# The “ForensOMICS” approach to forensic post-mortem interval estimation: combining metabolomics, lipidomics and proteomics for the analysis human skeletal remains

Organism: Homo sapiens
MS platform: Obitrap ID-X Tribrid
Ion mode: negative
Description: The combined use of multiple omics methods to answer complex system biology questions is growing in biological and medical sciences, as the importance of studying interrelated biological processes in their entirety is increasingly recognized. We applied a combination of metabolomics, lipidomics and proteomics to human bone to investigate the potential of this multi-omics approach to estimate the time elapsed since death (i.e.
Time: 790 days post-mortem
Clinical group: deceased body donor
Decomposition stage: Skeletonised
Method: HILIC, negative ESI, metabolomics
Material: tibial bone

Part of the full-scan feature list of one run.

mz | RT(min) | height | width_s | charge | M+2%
718.573 | 10.19 | 3.0e4 | 3 | - | -
793.608 | 10.19 | 2.8e4 | 20 | - | -
494.151 | 10.19 | 2.4e4 | 10 | - | -
675.627 | 10.19 | 2.3e4 | 4 | - | -
624.792 | 10.19 | 2.3e4 | 15 | - | -
446.261 | 10.19 | 2.2e4 | 8 | - | -
887.720 | 10.20 | 1.1e5 | 5 | 1 | -
774.622 | 10.20 | 8.7e4 | 14 | 1 | -
719.566 | 10.20 | 7.0e4 | 38 | 1 | -
816.592 | 10.20 | 5.5e4 | 5 | 1 | 29
931.614 | 10.20 | 3.8e4 | 11 | 1 | -
841.726 | 10.20 | 3.5e4 | 17 | - | -
762.524 | 10.20 | 2.8e4 | 4 | - | -
386.860 | 10.20 | 2.6e4 | 24 | - | -
896.652 | 10.20 | 2.4e4 | 12 | - | -
473.253 | 10.20 | 2.4e4 | 13 | - | -
977.758 | 10.21 | 5.9e4 | 15 | - | -
628.872 | 10.21 | 3.8e4 | 36 | - | -
974.662 | 10.21 | 3.1e4 | 19 | - | -
727.387 | 10.21 | 3.0e4 | 14 | - | -
536.882 | 10.21 | 2.5e4 | 21 | - | -
848.670 | 10.21 | 2.4e4 | 17 | - | -
912.679 | 10.22 | 3.5e4 | 29 | - | -
722.406 | 10.22 | 3.1e4 | 23 | - | -
789.475 | 10.22 | 2.8e4 | 12 | - | -
840.470 | 10.22 | 2.3e4 | 17 | - | -
483.326 | 10.23 | 1.1e5 | 32 | - | -
651.870 | 10.23 | 2.3e4 | 15 | - | -
786.680 | 10.25 | 3.0e4 | 5 | - | -
709.362 | 10.25 | 2.6e4 | 20 | - | -
556.876 | 10.26 | 3.0e4 | 20 | - | -
776.652 | 10.26 | 2.6e4 | 4 | - | -
696.788 | 10.26 | 2.3e4 | 9 | - | -
721.410 | 10.27 | 3.8e4 | 4 | - | -
838.781 | 10.27 | 2.6e4 | 21 | - | -
1049.796 | 10.27 | 2.6e4 | 6 | - | -
607.324 | 10.27 | 2.4e4 | 12 | - | -
909.678 | 10.28 | 9.4e4 | 26 | - | -
827.584 | 10.28 | 6.6e4 | 15 | - | -
911.677 | 10.28 | 5.9e4 | 30 | - | -
944.621 | 10.28 | 4.4e4 | 31 | - | -
936.696 | 10.28 | 3.4e4 | 23 | 1 | -
992.636 | 10.28 | 3.0e4 | 22 | - | -
946.614 | 10.28 | 2.9e4 | 10 | - | -
550.858 | 10.28 | 2.4e4 | 14 | - | -
852.603 | 10.29 | 4.3e4 | 8 | - | -
772.656 | 10.29 | 3.4e4 | 4 | - | -
871.633 | 10.29 | 3.2e4 | 11 | - | -
556.804 | 10.29 | 3.1e4 | 4 | - | -
377.300 | 10.29 | 3.1e4 | 19 | - | -
496.831 | 10.29 | 3.0e4 | 9 | - | -
772.795 | 10.29 | 2.9e4 | 15 | - | -
980.763 | 10.29 | 2.6e4 | 11 | - | -
964.632 | 10.29 | 2.4e4 | 16 | 1 | -
377.294 | 10.29 | 2.2e4 | 5 | - | -
394.261 | 10.30 | 1.1e5 | 29 | - | -
855.558 | 10.30 | 3.7e4 | 11 | - | -
903.598 | 10.30 | 2.9e4 | 5 | - | -
662.823 | 10.30 | 2.8e4 | 8 | - | -
723.553 | 10.30 | 2.8e4 | 17 | - | -
453.924 | 10.30 | 2.3e4 | 6 | - | -
782.685 | 10.31 | 3.9e4 | 5 | - | -
747.428 | 10.31 | 3.2e4 | 30 | - | -
1034.676 | 10.31 | 2.6e4 | 8 | - | -
904.571 | 10.31 | 2.4e4 | 10 | - | -
799.504 | 10.31 | 2.3e4 | 6 | - | -
767.576 | 10.31 | 2.3e4 | 8 | - | -
703.444 | 10.31 | 2.3e4 | 14 | - | -
1091.844 | 10.32 | 2.3e4 | 4 | - | -
631.345 | 10.34 | 2.9e4 | 30 | - | -
885.714 | 10.35 | 1.1e5 | 5 | - | -
878.554 | 10.35 | 5.1e4 | 16 | - | -
978.761 | 10.35 | 4.3e4 | 16 | 1 | -
782.570 | 10.35 | 2.7e4 | 18 | - | -
988.696 | 10.35 | 2.6e4 | 14 | - | -
853.703 | 10.36 | 3.3e4 | 4 | 1 | -
837.715 | 10.37 | 6.9e4 | 5 | 1 | -
699.623 | 10.37 | 3.6e4 | 4 | 1 | -
859.695 | 10.37 | 3.2e4 | 4 | - | -
395.264 | 10.37 | 2.4e4 | 11 | - | -
672.605 | 10.38 | 1.1e5 | 5 | 1 | 39
886.716 | 10.38 | 5.7e4 | 6 | - | -
953.700 | 10.38 | 3.9e4 | 5 | - | -
846.705 | 10.38 | 3.6e4 | 5 | - | -
834.624 | 10.38 | 3.3e4 | 2 | - | -
716.631 | 10.39 | 1.1e5 | 4 | 1 | 40
743.650 | 10.39 | 3.7e4 | 3 | - | -
702.615 | 10.39 | 3.0e4 | 3 | - | -
845.699 | 10.40 | 3.2e4 | 4 | - | -
916.670 | 10.40 | 2.7e4 | 15 | - | -
731.596 | 10.41 | 9.7e4 | 5 | 1 | -
773.660 | 10.41 | 6.6e4 | 4 | 1 | -
824.658 | 10.42 | 1.0e5 | 5 | 1 | -
911.729 | 10.42 | 6.0e4 | 9 | 1 | -
710.662 | 10.42 | 5.9e4 | 3 | - | -
652.622 | 10.42 | 4.3e4 | 5 | 1 | -
685.423 | 10.42 | 3.9e4 | 9 | - | -
933.573 | 10.42 | 2.6e4 | 18 | - | -
406.305 | 10.42 | 2.4e4 | 33 | - | -
692.618 | 10.43 | 9.7e4 | 6 | 1 | -
668.610 | 10.43 | 6.7e4 | 6 | 1 | -
577.865 | 10.43 | 2.7e4 | 23 | - | -
738.657 | 10.44 | 6.8e4 | 4 | - | -
824.542 | 10.44 | 4.5e4 | 13 | - | -
848.810 | 10.44 | 4.4e4 | 12 | - | -
942.809 | 10.45 | 9.2e4 | 3 | 1 | -
972.659 | 10.45 | 7.8e4 | 70 | - | -
802.658 | 10.45 | 7.3e4 | 4 | 1 | -
812.617 | 10.45 | 5.5e4 | 6 | - | -
746.600 | 10.45 | 5.3e4 | 5 | 1 | -
757.460 | 10.45 | 4.9e4 | 18 | - | -
527.288 | 10.45 | 3.1e4 | 9 | - | -
468.895 | 10.45 | 2.7e4 | 20 | - | -
860.699 | 10.46 | 1.2e5 | 5 | 1 | 36
820.579 | 10.46 | 1.0e5 | 6 | 1 | 33
694.845 | 10.46 | 4.9e4 | 3 | - | -
778.593 | 10.46 | 4.9e4 | 6 | 1 | -
846.644 | 10.46 | 4.9e4 | 4 | - | -
793.608 | 10.46 | 3.3e4 | 13 | - | -
814.561 | 10.46 | 3.0e4 | 5 | - | -
398.885 | 10.46 | 2.4e4 | 6 | - | -
729.557 | 10.47 | 9.4e4 | 7 | - | -
689.482 | 10.47 | 7.9e4 | 6 | - | -
699.843 | 10.47 | 7.2e4 | 3 | - | -
714.631 | 10.47 | 6.0e4 | 8 | - | -
767.574 | 10.47 | 3.3e4 | 16 | - | -
536.198 | 10.47 | 2.9e4 | 28 | - | -
733.439 | 10.47 | 2.4e4 | 7 | - | -
604.869 | 10.47 | 2.3e4 | 6 | - | -
842.564 | 10.48 | 3.1e4 | 7 | - | -
370.159 | 10.48 | 2.9e4 | 42 | - | -
739.664 | 10.48 | 2.6e4 | 5 | - | -
897.581 | 10.49 | 2.4e4 | 8 | - | -
631.346 | 10.51 | 3.3e4 | 6 | - | -
869.757 | 10.51 | 3.1e4 | 10 | 1 | -
797.505 | 10.52 | 6.4e4 | 44 | - | -
915.605 | 10.52 | 2.9e4 | 35 | - | -
800.695 | 10.52 | 2.6e4 | 3 | - | -
377.300 | 10.53 | 3.1e4 | 11 | - | -
831.653 | 10.53 | 2.8e4 | 10 | - | -
842.791 | 10.54 | 2.5e4 | 9 | - | -
469.127 | 10.54 | 2.3e4 | 6 | - | -
717.566 | 10.55 | 3.4e4 | 41 | - | -
656.809 | 10.55 | 3.0e4 | 20 | - | -
675.389 | 10.57 | 3.8e4 | 36 | - | -
768.783 | 10.57 | 2.5e4 | 17 | - | -
844.797 | 10.57 | 2.4e4 | 21 | - | -
477.342 | 10.57 | 2.7e4 | 63 | - | -
534.282 | 10.57 | 2.3e4 | 9 | - | -
823.540 | 10.58 | 6.6e4 | 48 | - | -
830.535 | 10.58 | 3.5e4 | 6 | - | -
849.630 | 10.58 | 2.9e4 | 10 | - | -
352.910 | 10.58 | 2.7e4 | 16 | - | -
359.261 | 10.58 | 2.7e4 | 15 | - | -
545.313 | 10.58 | 2.3e4 | 8 | - | -
724.870 | 10.58 | 2.3e4 | 60 | - | -
798.508 | 10.59 | 5.5e4 | 9 | - | -
831.743 | 10.59 | 4.6e4 | 7 | - | -
867.589 | 10.59 | 4.2e4 | 9 | - | -
895.772 | 10.59 | 3.3e4 | 8 | - | -
751.408 | 10.59 | 3.2e4 | 45 | - | -
488.322 | 10.59 | 3.1e4 | 22 | - | -
742.570 | 10.59 | 2.7e4 | 3 | - | -
832.653 | 10.59 | 2.6e4 | 7 | - | -
841.565 | 10.59 | 2.6e4 | 6 | - | -
473.253 | 10.59 | 2.5e4 | 10 | - | -
884.600 | 10.59 | 2.4e4 | 9 | - | -
776.636 | 10.60 | 8.3e4 | 5 | - | -
608.319 | 10.60 | 2.7e4 | 40 | - | -
744.569 | 10.61 | 3.3e4 | 4 | - | -
766.690 | 10.61 | 2.6e4 | 5 | - | -
877.744 | 10.61 | 2.6e4 | 4 | - | -
747.428 | 10.61 | 2.4e4 | 19 | 1 | -
747.659 | 10.61 | 2.4e4 | 4 | - | -
723.553 | 10.61 | 2.3e4 | 11 | - | -
764.637 | 10.63 | 7.8e4 | 6 | 1 | -
810.625 | 10.63 | 6.2e4 | 5 | 1 | -
732.569 | 10.63 | 3.2e4 | 4 | - | -
666.840 | 10.63 | 2.5e4 | 16 | - | -
834.768 | 10.63 | 2.3e4 | 7 | - | -
730.569 | 10.64 | 2.7e4 | 2 | - | -
757.665 | 10.65 | 3.8e4 | 6 | 1 | -
735.661 | 10.65 | 2.6e4 | 5 | - | -
626.791 | 10.65 | 2.3e4 | 16 | - | -
760.657 | 10.67 | 8.2e4 | 5 | 1 | 33
914.603 | 10.67 | 5.0e4 | 49 | - | -
502.857 | 10.67 | 3.7e4 | 38 | - | -
834.563 | 10.67 | 2.8e4 | 24 | - | -
858.560 | 10.67 | 2.4e4 | 14 | - | -
763.656 | 10.67 | 2.3e4 | 3 | - | -
770.685 | 10.68 | 9.7e4 | 5 | 1 | -
738.659 | 10.68 | 3.7e4 | 6 | 1 | -
696.788 | 10.68 | 3.4e4 | 6 | - | -
624.791 | 10.68 | 2.7e4 | 16 | - | -
434.859 | 10.68 | 2.4e4 | 9 | - | -
845.699 | 10.69 | 3.6e4 | 4 | 1 | -
356.922 | 10.69 | 3.5e4 | 45 | - | -
644.380 | 10.69 | 2.8e4 | 11 | - | -
813.511 | 10.69 | 2.7e4 | 30 | - | -
962.631 | 10.70 | 3.9e4 | 55 | - | -
728.631 | 10.70 | 3.2e4 | 6 | - | -
531.882 | 10.70 | 2.6e4 | 21 | - | -
838.781 | 10.70 | 2.5e4 | 21 | - | -
990.791 | 10.70 | 2.4e4 | 4 | - | -
744.568 | 10.71 | 2.7e4 | 5 | - | -
777.639 | 10.72 | 4.5e4 | 5 | - | -
747.659 | 10.72 | 2.8e4 | 3 | - | -
883.598 | 10.73 | 4.5e4 | 48 | - | -
720.408 | 10.73 | 4.4e4 | 32 | - | -
727.387 | 10.73 | 2.9e4 | 36 | - | -
947.650 | 10.73 | 2.6e4 | 18 | - | -
964.631 | 10.73 | 2.5e4 | 22 | - | -
798.423 | 10.73 | 2.4e4 | 5 | - | -
772.795 | 10.73 | 2.3e4 | 20 | - | -
913.604 | 10.74 | 8.0e4 | 97 | - | -
1093.846 | 10.74 | 2.2e4 | 16 | - | -
782.571 | 10.75 | 4.1e4 | 35 | - | -
682.508 | 10.75 | 2.6e4 | 53 | - | -
709.361 | 10.75 | 2.5e4 | 35 | - | -
1006.798 | 10.75 | 2.5e4 | 10 | - | -
723.553 | 10.75 | 2.4e4 | 6 | - | -
550.858 | 10.75 | 2.3e4 | 20 | - | -
825.621 | 10.75 | 2.3e4 | 21 | - | -
366.873 | 10.75 | 2.2e4 | 21 | - | -
902.574 | 10.76 | 4.4e4 | 44 | - | -
908.641 | 10.76 | 3.8e4 | 8 | - | -
884.600 | 10.76 | 3.0e4 | 23 | - | -
766.781 | 10.76 | 2.7e4 | 7 | - | -
963.633 | 10.76 | 2.6e4 | 42 | - | -
958.644 | 10.76 | 2.6e4 | 17 | - | -
651.870 | 10.76 | 2.4e4 | 14 | - | -
377.299 | 10.77 | 3.3e4 | 15 | - | -
628.802 | 10.77 | 2.8e4 | 10 | - | -
683.504 | 10.78 | 3.0e4 | 24 | - | -
512.877 | 10.78 | 2.7e4 | 25 | - | -
673.392 | 10.79 | 3.3e4 | 62 | - | -
778.592 | 10.79 | 2.5e4 | 17 | - | -
764.454 | 10.79 | 2.4e4 | 14 | - | -
599.327 | 10.79 | 2.3e4 | 7 | - | -
764.777 | 10.79 | 2.3e4 | 6 | - | -
929.593 | 10.79 | 2.2e4 | 27 | - | -
913.680 | 10.79 | 2.2e4 | 5 | - | -
799.502 | 10.81 | 2.9e4 | 44 | - | -
1033.680 | 10.81 | 2.8e4 | 14 | - | -
783.573 | 10.83 | 3.6e4 | 49 | - | -
904.604 | 10.83 | 2.8e4 | 20 | - | -
990.791 | 10.83 | 2.2e4 | 8 | - | -
1178.030 | 10.84 | 5.2e4 | 5 | 1 | 49
971.698 | 10.84 | 4.5e4 | 7 | - | -
1117.705 | 10.84 | 3.9e4 | 5 | - | -
1035.675 | 10.84 | 2.6e4 | 9 | - | -
1043.702 | 10.84 | 7.1e4 | 6 | - | -
975.714 | 10.85 | 9.2e4 | 6 | 1 | -
1049.718 | 10.85 | 6.0e4 | 6 | 1 | -
1111.686 | 10.85 | 4.5e4 | 5 | 1 | -
955.715 | 10.85 | 2.7e4 | 5 | - | -
1107.675 | 10.85 | 2.6e4 | 6 | - | -
1104.665 | 10.85 | 2.5e4 | 10 | - | -
912.602 | 10.86 | 1.2e5 | 93 | - | -
1044.701 | 10.86 | 8.2e4 | 9 | 1 | -
877.552 | 10.86 | 7.8e4 | 32 | - | -
903.715 | 10.86 | 7.4e4 | 6 | 1 | 37
919.597 | 10.86 | 7.1e4 | 51 | 1 | -
792.608 | 10.86 | 7.1e4 | 73 | - | -
887.728 | 10.86 | 6.7e4 | 5 | 1 | -
759.612 | 10.86 | 4.3e4 | 14 | - | -
855.718 | 10.86 | 3.2e4 | 4 | - | -
1039.689 | 10.86 | 3.0e4 | 5 | - | -
846.634 | 10.86 | 2.4e4 | 16 | - | -
757.545 | 10.87 | 4.9e4 | 40 | - | -
946.613 | 10.87 | 3.6e4 | 24 | - | -
904.569 | 10.87 | 3.5e4 | 14 | - | -
908.755 | 10.87 | 3.1e4 | 6 | - | -
1179.675 | 10.87 | 3.0e4 | 8 | 1 | -
744.661 | 10.88 | 3.8e4 | 5 | - | -
711.668 | 10.88 | 2.8e4 | 5 | - | -
700.636 | 10.89 | 4.2e4 | 5 | - | -
754.690 | 10.90 | 4.8e4 | 5 | 1 | -
1046.700 | 10.90 | 3.3e4 | 35 | - | -
1036.672 | 10.90 | 2.4e4 | 14 | - | -
784.701 | 10.91 | 1.1e5 | 5 | 1 | -
774.672 | 10.91 | 8.8e4 | 5 | 1 | 42
680.654 | 10.91 | 5.3e4 | 6 | 1 | -
670.625 | 10.93 | 3.4e4 | 5 | - | -
918.783 | 10.93 | 2.8e4 | 7 | - | -
762.454 | 10.94 | 3.7e4 | 17 | - | -
1146.022 | 10.95 | 3.6e4 | 5 | 1 | -
790.651 | 10.96 | 5.9e4 | 5 | 1 | -
831.653 | 10.96 | 3.0e4 | 30 | - | -
879.553 | 10.96 | 3.0e4 | 15 | - | -
982.677 | 10.96 | 2.6e4 | 10 | - | -
947.614 | 10.96 | 2.4e4 | 6 | - | -
359.261 | 10.96 | 2.2e4 | 49 | - | -
871.772 | 10.97 | 1.1e5 | 6 | 1 | -
917.778 | 10.97 | 5.0e4 | 7 | - | -
1104.877 | 10.97 | 3.3e4 | 13 | - | -
772.794 | 10.97 | 2.5e4 | 7 | - | -
940.629 | 10.98 | 2.5e4 | 25 | - | -
944.621 | 11.00 | 6.8e4 | 69 | - | -
777.590 | 11.01 | 3.9e4 | 36 | - | -
842.540 | 11.01 | 2.3e4 | 19 | - | -
488.887 | 11.05 | 2.3e4 | 19 | - | -
1094.843 | 11.07 | 2.7e4 | 6 | - | -
694.779 | 11.07 | 2.3e4 | 27 | - | -
733.581 | 11.07 | 2.3e4 | 34 | - | -
406.305 | 11.09 | 2.4e4 | 22 | - | -
441.890 | 11.09 | 2.3e4 | 44 | - | -
352.910 | 11.10 | 2.4e4 | 25 | - | -
971.640 | 11.10 | 2.2e4 | 11 | - | -
799.592 | 11.11 | 7.2e4 | 69 | - | -
390.873 | 11.11 | 3.5e4 | 26 | - | -
527.288 | 11.11 | 2.5e4 | 28 | - | -
660.823 | 11.11 | 2.3e4 | 15 | - | -
990.792 | 11.11 | 2.3e4 | 18 | - | -
724.680 | 11.12 | 8.6e4 | 6 | 1 | -
714.651 | 11.13 | 6.2e4 | 5 | - | -
716.650 | 11.14 | 3.1e4 | 3 | - | -
524.848 | 11.14 | 2.3e4 | 3 | - | -
768.706 | 11.15 | 8.1e4 | 5 | 1 | -
762.767 | 11.15 | 2.9e4 | 11 | - | -
1002.652 | 11.15 | 2.3e4 | 32 | - | -
758.677 | 11.16 | 4.3e4 | 6 | 1 | -
798.717 | 11.16 | 3.5e4 | 4 | - | -
1053.798 | 11.16 | 2.6e4 | 8 | - | -
715.654 | 11.16 | 2.3e4 | 5 | - | -
840.780 | 11.16 | 2.3e4 | 5 | - | -
764.775 | 11.17 | 2.7e4 | 20 | - | -
846.633 | 11.17 | 2.6e4 | 20 | - | -
778.592 | 11.20 | 2.4e4 | 23 | - | -
866.590 | 11.21 | 9.5e4 | 63 | - | -
956.647 | 11.21 | 8.4e4 | 91 | - | -
736.680 | 11.21 | 2.7e4 | 7 | - | -
560.814 | 11.21 | 2.2e4 | 6 | - | -
377.300 | 11.22 | 3.3e4 | 23 | - | -
901.635 | 11.22 | 2.3e4 | 10 | - | -
726.651 | 11.23 | 2.4e4 | 4 | - | -
401.923 | 11.25 | 2.3e4 | 43 | - | -
828.706 | 11.25 | 7.3e4 | 5 | 1 | -
818.677 | 11.25 | 4.6e4 | 5 | 1 | -
876.612 | 11.25 | 3.8e4 | 25 | - | -
798.424 | 11.25 | 2.7e4 | 20 | - | -
724.797 | 11.26 | 2.8e4 | 22 | - | -
577.865 | 11.27 | 2.5e4 | 32 | - | -
868.590 | 11.28 | 3.0e4 | 95 | - | -
666.840 | 11.28 | 2.3e4 | 67 | - | -
561.345 | 11.28 | 2.3e4 | 14 | - | -
958.715 | 11.28 | 2.2e4 | 24 | - | -
919.793 | 11.30 | 5.1e4 | 5 | 1 | -
1026.689 | 11.30 | 2.5e4 | 19 | - | -
820.736 | 11.30 | 2.5e4 | 6 | - | -
989.697 | 11.30 | 2.2e4 | 9 | - | -
873.788 | 11.31 | 8.9e4 | 5 | - | -
874.791 | 11.31 | 8.0e4 | 4 | 1 | -
941.776 | 11.31 | 3.0e4 | 7 | 1 | -
844.692 | 11.31 | 3.0e4 | 5 | - | -
760.524 | 11.31 | 2.6e4 | 34 | - | -
763.456 | 11.31 | 2.3e4 | 5 | - | -
854.721 | 11.32 | 4.8e4 | 4 | 1 | -
791.605 | 11.33 | 1.1e5 | 87 | - | -
1087.748 | 11.33 | 3.3e4 | 26 | - | -
846.703 | 11.33 | 2.3e4 | 10 | - | -
601.376 | 11.33 | 2.3e4 | 8 | - | -
857.557 | 11.34 | 3.0e4 | 31 | - | -
531.882 | 11.34 | 2.6e4 | 33 | - | -
847.771 | 11.35 | 5.7e4 | 4 | - | -
801.658 | 11.36 | 4.5e4 | 9 | 1 | -
893.779 | 11.36 | 3.4e4 | 3 | - | -
842.791 | 11.36 | 2.6e4 | 10 | - | -
559.306 | 11.36 | 2.5e4 | 49 | - | -
738.695 | 11.37 | 2.9e4 | 4 | - | -
643.374 | 11.37 | 2.5e4 | 21 | - | -
782.721 | 11.39 | 2.4e4 | 5 | - | -
812.732 | 11.40 | 2.7e4 | 5 | - | -
990.792 | 11.43 | 3.3e4 | 15 | - | -
750.696 | 11.43 | 2.7e4 | 6 | - | -
644.380 | 11.43 | 2.4e4 | 30 | - | -
377.300 | 11.44 | 3.2e4 | 5 | - | -
440.284 | 11.45 | 4.2e4 | 45 | - | -
488.322 | 11.45 | 2.3e4 | 23 | - | -
1050.800 | 11.46 | 3.8e4 | 27 | - | -
724.870 | 11.46 | 2.9e4 | 30 | - | -
534.282 | 11.47 | 2.8e4 | 41 | - | -
607.324 | 11.47 | 2.7e4 | 16 | - | -
927.597 | 11.47 | 2.3e4 | 27 | - | -
832.654 | 11.48 | 3.2e4 | 22 | - | -
469.911 | 11.48 | 2.5e4 | 23 | - | -
844.631 | 11.50 | 7.6e4 | 39 | - | -
759.612 | 11.50 | 4.0e4 | 19 | - | -
938.699 | 11.50 | 2.9e4 | 6 | - | -
872.632 | 11.50 | 2.6e4 | 7 | - | -
1110.857 | 11.50 | 2.6e4 | 14 | - | -
1023.633 | 11.50 | 2.5e4 | 30 | - | -
398.885 | 11.50 | 2.5e4 | 44 | - | -
703.444 | 11.50 | 2.4e4 | 7 | - | -
947.615 | 11.50 | 2.4e4 | 10 | - | -
882.661 | 11.50 | 2.3e4 | 8 | - | -
522.834 | 11.50 | 2.3e4 | 11 | - | -
439.282 | 11.51 | 1.1e5 | 114 | - | -
823.616 | 11.51 | 1.1e5 | 74 | 1 | -
988.696 | 11.51 | 5.4e4 | 7 | - | -
